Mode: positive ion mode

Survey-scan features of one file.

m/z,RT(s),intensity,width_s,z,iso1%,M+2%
957.151,244,7.0e1,2,-,-,-
727.216,245,2.4e2,3,-,-,-
438.000,245,9.5e1,3,-,-,-
434.028,245,7.4e1,4,-,-,-
730.059,245,1.5e2,3,1,72,-
787.240,245,1.1e2,3,1,40,-
340.081,246,4.6e2,4,-,-,-
610.272,246,8.2e1,5,-,-,-
450.117,247,9.9e2,3,1,26,-
566.165,249,3.6e3,4,1,31,7
547.152,249,3.3e2,4,1,30,-
1129.319,249,2.1e2,3,1,57,-
1693.474,249,1.3e2,3,-,-,-
592.121,249,8.3e1,3,2,57,-
1695.479,249,6.4e1,3,-,-,-
1182.227,250,1.1e2,4,1,100,47
141.965,253,7.0e1,8,-,-,-
757.223,254,7.5e1,3,-,-,-
596.177,257,5.1e3,4,1,38,9
433.120,257,5.1e2,3,1,23,-
648.090,257,2.0e2,4,-,-,-
1242.260,257,1.7e2,4,-,-,-
596.727,257,1.6e2,3,-,-,-
598.404,257,1.3e2,3,-,-,-
1244.262,257,8.0e1,3,-,-,-
649.094,257,1.7e2,3,-,-,-
1243.244,257,1.5e2,3,-,-,-
617.150,258,6.7e1,5,-,-,-
338.093,259,7.9e1,3,-,-,-
480.230,260,6.8e2,3,1,27,-
141.962,260,6.8e1,4,-,-,-
741.216,261,9.4e1,4,-,-,-
179.073,263,1.0e2,3,-,-,-
811.130,263,9.5e1,3,-,-,-
566.176,263,8.4e1,4,-,-,-
758.209,263,3.4e3,3,1,32,9
565.165,263,3.2e2,3,-,-,-
597.176,263,6.5e1,4,-,-,-
626.189,265,5.0e3,4,1,34,9
787.218,265,4.8e3,3,1,35,12
482.246,265,4.8e2,3,1,29,-
463.130,265,2.3e2,3,-,-,-
626.762,265,1.6e2,2,-,-,-
678.101,265,1.4e2,4,-,-,-
627.770,265,1.1e2,3,-,-,-
627.976,265,1.3e2,3,-,-,-
1302.271,265,1.0e2,3,-,-,-
480.229,267,6.1e2,3,1,29,-
579.176,269,9.3e1,9,-,-,-
536.236,269,6.4e1,5,-,-,-
482.246,270,3.5e2,3,1,32,-
771.223,270,1.4e2,2,-,-,-
653.143,271,1.7e2,4,-,-,-
596.184,271,1.3e2,6,-,-,-
683.153,271,1.4e3,4,1,34,10
715.146,271,1.7e2,2,-,-,-
279.176,272,1.2e2,3,-,-,-
433.118,273,8.1e2,3,1,28,7
496.237,273,6.8e1,3,-,-,-
609.185,275,6.8e1,5,-,-,-
787.217,276,1.3e2,2,1,43,24
339.078,278,2.7e2,3,-,-,-
669.178,279,1.5e2,3,-,-,-
503.197,279,8.5e2,3,1,30,-
311.136,279,2.7e2,3,1,25,-
341.146,279,2.2e2,3,-,-,-
323.137,279,2.0e2,3,-,-,-
593.161,279,2.0e2,3,-,-,-
520.206,279,1.1e2,3,-,-,-
757.207,280,6.7e2,4,1,42,14
505.214,280,6.7e1,4,-,-,-
577.160,280,7.0e1,5,-,-,-
147.046,281,2.8e2,3,1,18,-
787.215,281,1.8e2,3,-,-,-
165.060,281,6.5e1,3,-,-,-
331.161,282,9.6e1,3,-,-,-
463.128,283,1.0e3,4,1,26,-
449.115,284,5.4e2,3,1,24,-
831.243,284,6.3e1,3,-,-,-
655.197,285,1.3e2,2,-,-,-
339.083,285,1.2e2,3,-,-,-
577.163,286,9.3e1,9,-,-,-
801.241,287,8.9e1,4,-,-,-
141.963,287,7.2e1,26,-,-,-
147.048,290,1.4e2,3,1,10,-
741.209,291,5.7e3,4,1,48,14
802.237,291,3.5e3,3,1,34,9
177.059,291,7.3e1,5,-,-,-
493.139,292,1.0e3,3,-,-,-
331.085,292,8.4e2,3,1,24,5
773.979,292,1.0e2,4,-,-,-
1571.433,292,6.8e1,3,1,83,-
772.223,292,5.9e3,4,1,31,8
1541.430,292,1.1e2,3,1,70,-
1263.346,292,7.4e1,3,1,57,-
824.135,293,9.6e1,3,-,-,-
825.137,293,1.1e2,4,1,50,-
655.195,294,5.5e2,3,1,35,11
347.081,295,1.4e2,3,-,-,-
385.133,295,9.6e1,4,-,-,-
182.195,298,8.6e1,2,-,-,-
567.173,298,7.5e1,4,-,-,-
141.961,299,6.5e1,5,-,-,-
109.103,299,9.0e1,3,-,-,-
594.276,300,1.3e2,8,1,40,-
438.109,301,9.3e1,2,-,-,-
569.323,301,1.4e2,3,2,61,-
438.116,301,9.1e1,4,-,-,-
639.197,302,2.5e3,3,1,32,8
609.194,303,2.0e2,3,-,-,-
655.196,303,9.3e1,4,-,-,-
589.203,304,7.1e1,3,1,27,-
141.963,304,8.0e1,21,-,-,-
577.160,306,9.3e2,3,1,29,-
578.163,306,2.1e2,5,-,-,-
625.183,307,4.9e2,2,1,30,-
317.038,307,1.0e2,4,-,-,-
741.210,307,1.3e3,3,1,38,-
802.226,308,9.3e1,3,-,-,-
801.230,309,2.6e2,2,1,47,19
771.221,310,1.0e3,3,1,40,15
158.966,311,6.2e1,29,-,-,-
209.159,313,8.0e1,4,-,-,-
353.091,314,4.0e2,4,1,23,-
859.198,316,5.6e2,3,1,46,-
891.190,316,6.7e1,4,-,-,-
149.047,316,1.8e2,3,-,-,-
588.084,317,6.7e1,5,-,-,-
1038.184,317,1.1e2,3,1,102,-
985.270,318,2.4e3,3,1,46,16
494.133,318,2.0e3,3,-,-,-
495.148,318,5.9e2,4,-,-,-
496.143,318,1.3e2,4,-,-,-
331.088,318,9.0e1,5,-,-,-
1531.313,318,6.4e1,4,1,62,-
492.131,318,1.2e2,4,-,-,-
522.253,318,8.3e1,3,-,-,-
829.189,319,1.1e2,5,-,-,-
588.093,319,7.2e1,3,-,-,-
463.129,319,4.7e2,3,1,26,-
214.185,319,2.4e2,3,-,-,-
464.141,320,8.8e1,5,-,-,-
507.117,320,8.1e1,3,-,-,-
191.145,321,1.5e2,3,-,-,-
133.106,321,9.4e1,3,-,-,-
195.142,321,6.9e1,2,-,-,-
520.239,325,7.9e1,8,-,-,-
659.208,328,1.7e2,3,1,29,-
719.228,328,1.3e2,3,1,44,-
744.220,330,7.1e1,3,-,-,-
831.242,330,6.5e2,3,1,39,16
493.140,330,6.5e2,5,1,34,-
331.087,331,7.5e1,3,-,-,-
746.207,331,6.3e1,3,-,-,-
689.213,332,1.1e3,3,1,36,10
801.232,334,1.1e2,4,-,-,-
835.271,334,6.3e1,5,-,-,-
433.248,334,1.4e2,3,-,-,-
595.303,335,1.3e2,4,-,-,-
271.198,335,8.4e1,3,-,-,-
659.204,338,2.7e2,3,1,40,-
719.229,338,1.9e2,3,1,40,-
599.320,339,8.4e1,3,1,42,-
801.231,340,6.0e2,3,1,47,-
803.249,341,8.7e1,4,-,-,-
567.179,341,1.2e2,3,1,32,-
689.214,343,1.3e3,3,1,35,10
158.966,344,8.3e1,25,-,-,-
771.220,345,1.2e2,4,1,40,-
213.155,347,9.7e1,4,-,-,-
411.044,347,4.7e2,3,1,19,-
579.144,348,2.0e2,3,1,33,-
139.041,354,6.4e1,3,-,-,-
1461.511,357,1.6e2,4,-,-,-
211.138,359,1.0e2,4,-,-,-
158.965,362,7.0e1,17,-,-,-
699.202,363,2.7e2,4,1,35,-
659.208,364,7.6e1,4,-,-,-
113.967,364,7.3e1,87,-,-,-
689.218,368,1.2e2,5,1,43,-
158.965,372,8.1e1,17,-,-,-
689.221,377,7.4e1,3,-,-,-
430.135,379,1.5e2,3,-,-,-
179.147,379,8.2e1,4,-,-,-
481.321,380,1.0e2,3,1,47,-
547.294,384,1.0e2,4,1,38,-
549.312,398,1.0e2,3,-,-,-
141.963,419,1.0e2,97,-,-,-
557.169,420,6.5e1,4,-,-,-
331.082,424,8.7e2,3,-,-,-
332.093,424,2.1e2,3,-,-,-
527.161,426,4.9e2,3,1,31,6
710.374,429,1.3e3,3,1,72,24
275.199,429,1.0e3,3,-,-,-
293.213,429,8.5e2,4,-,-,-
351.219,429,4.9e2,4,-,-,-
713.383,429,4.2e2,3,1,41,51
276.208,429,3.0e2,3,-,-,-
364.139,429,2.5e2,4,1,26,-
294.222,429,2.0e2,4,-,-,-
